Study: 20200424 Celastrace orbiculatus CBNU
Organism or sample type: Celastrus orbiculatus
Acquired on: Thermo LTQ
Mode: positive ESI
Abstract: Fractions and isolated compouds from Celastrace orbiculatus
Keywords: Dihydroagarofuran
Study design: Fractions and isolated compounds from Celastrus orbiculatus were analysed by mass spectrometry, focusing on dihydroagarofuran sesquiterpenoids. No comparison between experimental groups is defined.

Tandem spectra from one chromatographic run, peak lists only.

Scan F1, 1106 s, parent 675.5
M/Z	265.0	405.3	449.4	461.4	515.5	531.5	621.6	639.6	657.5
Relative	4	4	7	9	7	2	10	21	100

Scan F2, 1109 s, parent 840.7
M/Z	523.7	535.7	537.7	549.6	551.7	563.7	565.7	567.6	577.7	579.7
Relative	8	3	54	25	100	14	11	5	3	3

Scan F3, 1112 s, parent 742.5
M/Z	349.2	449.3	461.4	531.2	621.5	639.5	657.5	675.5	689.6	707.5
Relative	2	16	7	3	3	14	81	100	3	2

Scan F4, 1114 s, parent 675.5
M/Z	405.4	413.4	431.3	449.4	461.5	515.5	603.6	621.5	639.6	657.5
Relative	6	2	2	12	10	8	3	12	35	100

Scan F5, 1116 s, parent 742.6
M/Z	449.3	461.5	621.6	639.5	657.5	675.5	689.5	707.4
Relative	17	5	2	13	74	100	3	3

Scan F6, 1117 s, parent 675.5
M/Z	265.1	387.3	405.3	449.4	461.4	487.5	515.6	621.5	639.6	657.5
Relative	4	3	3	12	6	3	6	12	27	100

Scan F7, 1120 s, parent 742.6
M/Z	407.4	449.3	461.4	621.5	639.5	657.5	675.5	689.4	707.4
Relative	2	14	6	2	13	77	100	4	3

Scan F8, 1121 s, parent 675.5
M/Z	265.2	405.4	449.4	461.4	497.5	515.5	603.7	621.6	639.5	657.5
Relative	4	4	9	10	5	9	2	12	29	100

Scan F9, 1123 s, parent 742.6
M/Z	449.3	461.4	621.5	639.6	657.5	675.5	689.4	707.4
Relative	15	5	2	12	67	100	4	3

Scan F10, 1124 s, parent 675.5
M/Z	265.2	405.4	449.4	461.6	497.4	515.5	603.5	621.6	639.5	657.6
Relative	6	6	11	6	4	8	2	14	33	100

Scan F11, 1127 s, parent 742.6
M/Z	449.4	461.4	639.5	657.5	675.5	689.3	707.4
Relative	14	4	11	70	100	3	3

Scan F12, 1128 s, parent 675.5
M/Z	265.2	349.3	405.4	449.4	461.5	515.5	603.6	621.6	639.5	657.5
Relative	5	3	5	11	6	7	3	13	26	100

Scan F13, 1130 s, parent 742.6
M/Z	449.4	461.4	639.5	657.5	675.6	689.5	707.4
Relative	12	4	10	63	100	4	2

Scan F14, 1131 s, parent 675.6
M/Z	265.2	331.3	405.4	431.5	449.4	461.4	515.4	621.5	639.6	657.5
Relative	6	4	5	4	13	7	9	14	43	100

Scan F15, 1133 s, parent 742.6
M/Z	449.3	461.5	639.5	657.5	675.5	689.5	707.3
Relative	12	3	11	67	100	3	3

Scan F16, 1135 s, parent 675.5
M/Z	265.2	387.3	405.3	449.3	461.4	515.6	603.5	621.7	639.6	657.6
Relative	4	3	5	12	8	9	4	15	27	100

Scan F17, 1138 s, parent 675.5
M/Z	265.1	405.3	449.3	461.4	497.4	515.4	603.6	621.6	639.6	657.5
Relative	6	5	10	5	2	9	3	11	35	100

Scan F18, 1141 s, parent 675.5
M/Z	265.2	349.3	405.2	449.4	461.4	515.5	603.5	621.6	639.6	657.5
Relative	6	3	3	16	8	8	5	13	29	100

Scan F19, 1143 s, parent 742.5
M/Z	449.4	461.4	639.5	657.5	675.5	689.5	707.6
Relative	12	4	10	66	100	4	3

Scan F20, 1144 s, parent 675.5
M/Z	265.2	405.3	431.4	449.4	461.5	515.5	603.6	621.6	639.5	657.5
Relative	4	5	3	8	8	8	4	10	30	100

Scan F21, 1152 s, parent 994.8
M/Z	443.4	449.4	515.4	621.5	639.6	657.6	713.6	909.7	927.7	945.8
Relative	7	46	8	33	74	100	42	53	83	8

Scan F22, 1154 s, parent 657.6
M/Z	273.3	389.5	429.4	443.5	449.3	469.4	595.6	613.6	621.6	639.6
Relative	7	8	15	11	12	7	5	10	18	100

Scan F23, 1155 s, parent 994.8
M/Z	431.4	449.3	515.3	621.6	639.5	657.6	713.6	909.7	927.7	945.6
Relative	7	41	7	35	83	100	49	65	93	10

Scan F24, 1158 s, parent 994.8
M/Z	443.4	449.4	515.4	621.5	639.6	657.5	713.6	909.8	927.8	945.7
Relative	7	46	9	42	82	100	49	65	82	10

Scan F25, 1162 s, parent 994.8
M/Z	443.4	449.3	515.5	621.5	639.5	657.6	713.6	909.8	927.7	945.8
Relative	8	43	8	42	76	100	49	56	90	13

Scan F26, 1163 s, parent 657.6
M/Z	319.2	331.4	425.4	427.5	429.3	449.5	603.6	613.6	621.5	639.6
Relative	6	6	7	5	8	11	6	9	16	100

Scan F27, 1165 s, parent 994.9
M/Z	443.4	449.3	515.5	621.5	639.6	657.5	713.6	909.7	927.7	945.7
Relative	8	44	8	41	78	100	48	67	88	9

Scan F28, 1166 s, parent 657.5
M/Z	425.3	443.5	449.5	453.4	565.6	577.7	603.5	613.5	621.6	639.6
Relative	8	9	14	5	5	6	8	9	13	100

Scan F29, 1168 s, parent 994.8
M/Z	443.5	449.4	515.4	621.6	639.5	657.5	713.6	909.8	927.7	945.7
Relative	8	55	9	40	83	100	40	73	93	9

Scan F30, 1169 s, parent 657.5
M/Z	305.3	389.4	425.5	449.3	469.5	487.5	577.7	613.4	621.6	639.6
Relative	7	7	11	12	6	8	6	9	12	100

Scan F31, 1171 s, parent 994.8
M/Z	443.5	449.3	515.4	621.5	639.6	657.5	713.6	909.7	927.8	945.8
Relative	10	54	10	50	89	100	49	71	96	10

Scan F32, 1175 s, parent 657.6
M/Z	246.9	425.4	429.4	443.4	449.5	455.4	469.6	533.3	621.5	639.6
Relative	4	10	9	13	10	4	8	4	12	100

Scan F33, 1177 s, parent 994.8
M/Z	431.3	449.3	603.7	621.5	639.5	657.6	713.7	909.7	927.7	945.8
Relative	7	42	8	42	83	100	51	64	91	10

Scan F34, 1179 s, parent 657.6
M/Z	425.5	429.5	443.4	449.4	487.5	513.5	515.4	603.5	621.7	639.6
Relative	10	15	14	10	8	13	9	6	16	100

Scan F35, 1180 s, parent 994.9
M/Z	449.4	515.4	621.5	639.5	657.6	713.6	909.2	909.8	927.7	945.7
Relative	49	8	43	80	100	56	9	52	100	11

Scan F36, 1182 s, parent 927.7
M/Z	319.2	331.3	443.4	603.6	621.6	639.7	657.5	713.7	891.7	909.8
Relative	3	6	5	6	13	13	13	57	3	100

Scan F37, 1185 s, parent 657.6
M/Z	301.3	411.5	429.5	443.4	449.3	451.4	469.4	613.5	621.7	639.6
Relative	7	6	8	6	17	6	8	13	20	100

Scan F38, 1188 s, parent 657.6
M/Z	277.1	279.2	429.4	443.5	449.3	531.6	595.6	613.6	621.4	639.5
Relative	7	8	6	5	14	5	19	12	14	100

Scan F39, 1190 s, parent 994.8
M/Z	443.5	449.4	515.4	621.5	639.5	657.5	713.6	909.7	927.7	945.7
Relative	7	55	11	39	86	100	50	68	93	13

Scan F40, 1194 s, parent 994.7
M/Z	431.4	443.4	449.4	621.6	639.5	657.6	713.7	909.8	927.6	945.8
Relative	8	11	54	33	89	100	50	75	88	13

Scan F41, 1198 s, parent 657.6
M/Z	247.2	301.4	443.4	449.4	531.3	595.6	603.7	613.7	621.5	639.5
Relative	4	4	11	12	5	11	7	13	22	100

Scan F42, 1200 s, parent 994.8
M/Z	443.4	449.4	515.4	621.6	639.6	657.6	713.6	909.8	927.7	945.8
Relative	7	44	8	41	78	100	45	66	83	10

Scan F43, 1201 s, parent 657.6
M/Z	393.4	405.5	429.5	443.5	449.3	513.6	545.3	603.3	621.6	639.6
Relative	8	7	6	12	4	9	5	6	22	100

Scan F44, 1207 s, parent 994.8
M/Z	449.4	515.5	603.6	621.5	639.6	657.6	713.7	909.8	927.7	945.7
Relative	46	6	6	38	80	100	48	59	73	8

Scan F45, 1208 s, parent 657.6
M/Z	387.4	397.4	443.4	469.4	513.6	531.5	603.6	613.7	621.5	639.6
Relative	10	5	5	9	11	12	7	7	28	100

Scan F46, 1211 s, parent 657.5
M/Z	261.1	305.3	331.3	425.4	429.4	449.4	515.4	613.5	621.7	639.6
Relative	9	6	9	9	9	13	8	11	18	100

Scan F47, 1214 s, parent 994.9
M/Z	449.4	515.5	603.5	621.6	639.5	657.5	713.7	909.7	927.7	945.7
Relative	53	10	8	38	77	100	48	64	93	10

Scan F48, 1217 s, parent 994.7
M/Z	443.3	449.4	515.5	621.6	639.6	657.5	713.6	909.8	927.7	945.8
Relative	10	49	8	45	80	100	49	72	95	9

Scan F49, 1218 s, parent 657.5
M/Z	405.3	429.5	443.5	449.5	487.5	513.4	577.7	603.6	621.6	639.5
Relative	6	10	11	10	8	6	6	9	22	100

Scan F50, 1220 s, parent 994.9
M/Z	443.5	449.4	515.4	621.6	639.5	657.6	713.6	909.7	927.7	945.7
Relative	7	50	7	47	84	100	46	66	96	13

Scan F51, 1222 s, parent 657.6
M/Z	205.2	247.1	307.4	387.2	443.5	449.4	595.6	613.8	621.6	639.6
Relative	7	6	8	7	16	16	9	7	13	100

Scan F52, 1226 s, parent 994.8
M/Z	431.4	449.3	515.5	621.5	639.5	657.6	713.7	909.7	927.8	945.7
Relative	9	42	9	38	79	100	39	62	74	10

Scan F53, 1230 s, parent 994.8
M/Z	443.4	449.4	515.4	621.6	639.5	657.6	713.7	909.7	927.7	945.7
Relative	8	46	10	41	89	100	53	65	97	10

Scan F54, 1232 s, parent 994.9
M/Z	429.4	443.5	449.4	621.6	639.5	657.5	713.6	909.8	927.7	945.7
Relative	8	11	43	52	89	100	50	73	86	16

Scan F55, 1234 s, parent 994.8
M/Z	443.6	449.4	515.4	621.6	639.5	657.6	713.5	909.8	927.7	945.8
Relative	8	43	9	42	91	89	53	58	100	10

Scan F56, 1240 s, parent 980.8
M/Z	443.4	449.4	515.5	621.6	639.6	657.6	699.6	895.7	913.6	931.7
Relative	10	49	10	49	75	100	51	67	98	10

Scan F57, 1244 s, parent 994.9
M/Z	431.3	449.4	497.4	621.6	639.6	657.6	713.6	909.8	927.6	945.7
Relative	8	37	8	42	81	100	41	69	95	11

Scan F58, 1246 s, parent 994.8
M/Z	431.3	443.4	449.4	515.4	621.6	639.6	657.5	713.7	909.8	927.7
Relative	7	8	44	9	49	77	100	55	77	92

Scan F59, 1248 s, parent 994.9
M/Z	429.4	443.4	449.4	515.4	621.6	639.6	657.6	713.6	909.6	927.8
Relative	10	9	56	9	36	81	100	58	64	85

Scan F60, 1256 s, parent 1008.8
M/Z	429.5	449.3	513.5	621.6	639.6	657.4	727.6	923.3	923.9	941.7
Relative	11	54	10	47	86	100	49	12	58	95

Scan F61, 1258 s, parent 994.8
M/Z	429.4	443.5	449.4	621.6	639.5	657.6	713.7	909.8	927.7	945.8
Relative	7	12	53	35	88	88	44	69	100	9

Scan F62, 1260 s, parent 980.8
M/Z	429.4	431.4	449.4	621.6	639.5	657.6	699.7	895.8	913.7	931.8
Relative	12	8	61	33	61	100	37	63	99	12

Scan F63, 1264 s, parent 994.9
M/Z	443.5	449.3	515.5	621.5	639.6	657.6	713.7	909.8	927.8	945.9
Relative	9	46	10	32	83	100	52	50	85	7

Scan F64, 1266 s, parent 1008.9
M/Z	443.5	449.5	621.6	639.5	657.6	671.5	727.7	923.8	941.1	941.8
Relative	12	50	25	100	81	9	54	61	13	47

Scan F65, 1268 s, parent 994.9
M/Z	431.3	449.4	621.6	639.6	657.6	671.7	713.6	731.7	909.8	927.7
Relative	9	39	31	91	100	8	44	8	73	69

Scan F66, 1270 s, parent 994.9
M/Z	429.4	443.5	449.4	515.6	621.6	639.6	657.6	713.6	909.8	927.7
Relative	11	9	32	8	37	86	100	65	77	93

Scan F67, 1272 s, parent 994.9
M/Z	443.4	449.3	515.3	621.6	639.6	657.5	713.6	909.8	927.2	927.8
Relative	13	65	15	49	90	100	61	76	14	71

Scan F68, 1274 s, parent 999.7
M/Z	729.6	730.6	905.9	931.7	938.0	949.9	955.9	967.9	981.9	982.8
Relative	7	6	5	2	4	5	21	4	100	27

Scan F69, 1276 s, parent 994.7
M/Z	431.3	443.3	449.5	515.4	621.6	639.6	657.5	713.7	909.9	927.7
Relative	16	16	35	12	42	73	93	42	63	100

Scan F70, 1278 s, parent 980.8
M/Z	449.4	497.4	603.7	621.6	639.6	657.6	699.6	895.7	913.1	913.8
Relative	55	13	8	46	82	100	49	67	10	96

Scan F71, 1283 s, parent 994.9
M/Z	449.4	515.4	531.3	621.6	639.6	657.5	713.6	909.8	927.7	946.0
Relative	30	7	8	29	68	100	33	56	94	10

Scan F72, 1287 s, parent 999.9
M/Z	729.8	949.9	951.0	955.9	957.0	967.8	968.9	981.9	983.0
Relative	6	6	3	14	5	3	3	100	38

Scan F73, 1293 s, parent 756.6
M/Z	407.4	429.2	447.4	461.5	463.2	653.6	671.0	671.7	689.5	707.5
Relative	7	6	12	7	6	8	13	100	98	13

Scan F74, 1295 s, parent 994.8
M/Z	443.4	449.4	531.5	621.6	639.6	657.6	713.6	909.8	927.2	927.8
Relative	10	47	11	29	54	100	38	53	13	60

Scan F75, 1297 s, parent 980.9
M/Z	429.3	431.3	449.4	621.6	639.6	657.6	699.6	895.7	913.7	931.4
Relative	10	18	56	48	75	92	33	60	100	10

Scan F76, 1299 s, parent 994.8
M/Z	449.3	515.5	601.5	621.6	639.6	657.6	713.7	891.8	909.8	927.7
Relative	34	13	10	51	68	100	49	8	48	86

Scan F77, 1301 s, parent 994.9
M/Z	449.4	515.4	595.5	621.7	639.5	657.7	713.6	909.8	927.6	945.7
Relative	50	7	6	39	89	100	41	61	70	8

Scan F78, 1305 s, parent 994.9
M/Z	443.5	449.4	515.4	531.5	621.6	639.5	657.6	713.5	909.8	927.7
Relative	18	44	21	13	62	100	60	45	64	82

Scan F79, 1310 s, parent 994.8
M/Z	443.4	449.3	497.5	621.5	639.5	657.6	671.7	713.7	909.7	927.7
Relative	14	46	9	29	82	100	10	42	55	73

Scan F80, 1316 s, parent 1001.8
M/Z	745.5	781.7	951.9	952.9	957.8	958.9	970.3	983.9	984.9	1001.9
Relative	5	5	6	5	16	7	12	100	35	3

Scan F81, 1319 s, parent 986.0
M/Z	729.7	730.6	739.6	935.7	937.0	942.0	943.0	967.8	969.0
Relative	5	4	3	4	2	19	11	100	45

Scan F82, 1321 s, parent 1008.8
M/Z	431.5	449.2	513.6	621.6	639.6	657.5	727.6	752.6	923.8	941.7
Relative	15	17	14	47	90	100	63	25	52	63

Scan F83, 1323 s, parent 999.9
M/Z	729.8	950.0	951.0	955.9	957.0	967.9	981.9	983.0
Relative	5	6	3	16	8	3	100	44

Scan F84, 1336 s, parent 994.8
M/Z	429.4	449.4	531.3	595.8	621.5	639.7	657.6	713.7	909.7	927.6
Relative	13	42	11	12	31	100	42	32	52	76

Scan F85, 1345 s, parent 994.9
M/Z	413.5	449.4	497.4	621.5	639.7	653.8	657.4	713.7	909.9	927.8
Relative	14	42	11	51	84	12	87	26	65	100

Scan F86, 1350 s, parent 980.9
M/Z	449.2	515.6	585.8	621.6	639.6	657.6	699.5	895.8	913.8	931.5
Relative	37	14	12	38	73	96	14	57	100	11

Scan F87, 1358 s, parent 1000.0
M/Z	729.7	754.8	949.7	951.2	956.0	956.9	967.9	969.1	981.9	982.9
Relative	5	2	3	2	12	8	6	2	100	42

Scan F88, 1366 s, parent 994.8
M/Z	429.4	449.4	481.4	603.5	621.5	639.5	657.7	713.6	909.8	927.7
Relative	12	62	9	12	48	51	100	48	42	79

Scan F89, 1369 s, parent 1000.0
M/Z	729.8	730.9	938.0	950.1	951.0	956.0	957.0	968.0	981.9	983.1
Relative	6	2	3	7	3	16	4	2	100	42

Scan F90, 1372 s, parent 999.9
M/Z	685.9	729.7	753.9	949.8	950.9	956.0	957.0	967.8	981.8	983.0
Relative	3	7	3	6	3	16	11	4	100	40

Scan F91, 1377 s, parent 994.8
M/Z	449.4	515.5	621.6	639.6	657.5	713.6	909.7	927.4	928.1	945.9
Relative	52	17	57	86	100	69	80	42	39	16

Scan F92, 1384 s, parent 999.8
M/Z	729.8	906.0	950.0	955.8	956.9	967.9	981.9	982.9
Relative	4	2	3	19	6	3	100	41

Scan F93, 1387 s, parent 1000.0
M/Z	711.6	729.5	753.9	949.8	950.8	955.9	957.0	968.0	981.9	982.9
Relative	4	6	3	6	6	21	10	3	100	47

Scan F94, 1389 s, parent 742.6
M/Z	443.5	449.4	451.4	461.6	621.7	639.4	643.7	657.5	675.5	687.2
Relative	4	27	6	8	8	17	15	100	66	5

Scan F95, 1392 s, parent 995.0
M/Z	449.4	497.5	515.4	621.6	639.5	653.7	657.5	713.6	909.6	927.7
Relative	66	12	15	32	84	12	97	52	68	100

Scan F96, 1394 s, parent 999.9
M/Z	729.7	950.0	950.8	956.0	957.1	967.9	981.8	982.8
Relative	7	4	2	12	5	5	100	42

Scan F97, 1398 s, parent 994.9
M/Z	449.4	497.4	603.5	621.6	639.7	657.6	671.6	713.6	909.8	927.8
Relative	100	12	12	38	100	69	13	52	77	97

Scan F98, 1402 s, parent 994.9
M/Z	449.4	515.5	531.3	621.6	639.6	657.6	713.7	891.8	909.6	927.7
Relative	49	8	8	29	76	100	31	10	85	67

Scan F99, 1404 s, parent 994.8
M/Z	331.4	449.4	497.4	621.6	639.6	657.6	713.7	891.8	909.7	927.8
Relative	9	41	9	31	100	90	49	11	68	62

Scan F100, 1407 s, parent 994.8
M/Z	443.3	449.3	515.2	621.6	639.6	657.7	713.6	909.8	927.6	945.9
Relative	12	33	9	43	71	99	47	90	100	11

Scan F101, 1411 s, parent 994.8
M/Z	449.4	595.5	621.7	639.5	657.5	689.8	713.6	909.7	927.7	945.8
Relative	57	12	52	78	96	12	50	72	100	21

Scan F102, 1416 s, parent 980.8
M/Z	429.5	449.4	603.5	621.6	639.6	657.7	699.6	895.8	913.7	931.8
Relative	9	42	13	33	77	100	37	61	76	12

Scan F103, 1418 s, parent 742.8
M/Z	449.4	461.4	531.2	621.7	639.6	640.5	657.5	658.6	675.5	676.5
Relative	30	13	4	4	18	3	100	15	47	8

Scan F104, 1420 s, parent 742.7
M/Z	447.5	449.4	461.4	531.5	621.4	639.6	657.6	675.5	689.5	693.5
Relative	4	23	14	3	6	13	100	66	3	3

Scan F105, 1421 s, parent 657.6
M/Z	387.6	425.5	429.4	443.4	451.5	497.5	585.6	595.4	621.7	639.6
Relative	6	9	14	11	7	13	9	15	39	100

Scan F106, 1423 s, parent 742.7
M/Z	429.4	449.3	461.5	531.4	621.5	639.5	657.5	658.6	675.5	693.4
Relative	4	30	15	5	5	16	100	9	62	4

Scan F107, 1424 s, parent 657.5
M/Z	425.4	443.2	449.4	451.5	469.4	497.5	515.4	595.6	621.6	639.6
Relative	11	9	12	7	10	12	7	9	36	100

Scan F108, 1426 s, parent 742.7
M/Z	349.2	407.4	449.4	461.4	621.4	639.6	657.5	658.7	675.4	693.6
Relative	3	4	27	16	4	19	100	3	67	4

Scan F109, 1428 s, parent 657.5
M/Z	429.4	443.4	449.5	469.4	479.5	497.5	595.5	613.6	621.6	639.5
Relative	8	9	8	8	9	9	8	12	44	100

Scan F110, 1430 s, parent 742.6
M/Z	407.4	447.4	449.4	461.4	515.4	531.1	621.6	639.6	657.6	675.5
Relative	2	3	31	16	2	3	6	18	100	56

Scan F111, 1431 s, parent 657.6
M/Z	331.3	405.3	449.4	469.6	497.4	595.6	603.4	613.6	621.7	639.6
Relative	7	8	14	8	21	14	13	8	48	100

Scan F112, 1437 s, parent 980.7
M/Z	431.4	449.4	515.5	621.5	639.6	657.6	699.6	895.7	913.7	931.8
Relative	10	40	9	42	71	100	38	47	75	11

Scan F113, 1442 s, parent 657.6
M/Z	425.4	429.4	443.4	449.4	455.4	595.8	603.5	613.5	621.6	639.6
Relative	6	11	12	10	6	5	8	5	13	100

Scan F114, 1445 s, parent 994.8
M/Z	449.4	515.5	531.5	621.5	639.6	657.6	713.7	909.7	927.8	945.7
Relative	40	6	7	37	90	100	43	56	80	7

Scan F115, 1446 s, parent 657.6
M/Z	429.4	443.3	449.3	469.4	487.5	531.5	565.7	613.7	621.6	639.6
Relative	8	12	6	8	7	5	5	6	21	100

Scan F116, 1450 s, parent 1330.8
M/Z	621.8	957.5	975.8	989.6	993.5	1227.8	1245.9	1263.9	1313.0	1330.9
Relative	1	2	6	2	3	4	48	4	11	100

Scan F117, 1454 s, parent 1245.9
M/Z	603.6	621.6	639.7	877.8	891.8	909.8	939.4	975.8	1227.9	1245.9
Relative	30	52	14	22	49	16	16	13	12	100
